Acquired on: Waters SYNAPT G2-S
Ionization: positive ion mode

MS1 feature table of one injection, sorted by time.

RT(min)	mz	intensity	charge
11.67	811.761	3.7e2	-
11.67	638.554	3.5e2	-
11.67	731.577	3.2e2	-
11.67	995.738	3.2e2	-
11.67	876.715	2.8e2	-
11.69	304.300	8.6e2	-
11.69	517.432	6.4e2	-
11.69	717.504	5.4e2	-
11.69	727.537	4.4e2	-
11.69	326.378	4.4e2	-
11.69	768.703	4.4e2	-
11.69	696.575	4.3e2	-
11.69	871.700	4.1e2	-
11.69	144.982	3.2e2	-
11.69	442.302	3.1e2	-
11.69	702.534	3.1e2	-
11.71	745.536	4.7e2	-
11.71	526.430	4.1e2	-
11.71	871.733	4.0e2	-
11.71	865.677	3.9e2	-
11.71	947.756	3.8e2	-
11.71	810.740	3.6e2	-
11.73	729.559	3.6e2	-
11.73	703.543	3.5e2	-
11.73	842.714	3.3e2	-
11.73	873.719	3.0e2	-
11.74	723.551	6.8e2	-
11.74	820.651	4.0e2	-
11.74	842.670	3.7e2	-
11.74	848.757	2.9e2	-
11.76	722.550	1.5e3	2
11.76	824.756	4.9e2	-
11.76	719.520	4.9e2	-
11.76	830.672	4.2e2	-
11.76	760.583	3.4e2	-
11.76	199.180	3.3e2	-
11.76	683.509	3.1e2	-
11.76	639.487	3.0e2	-
11.76	730.570	2.9e2	-
11.78	870.736	4.4e2	-
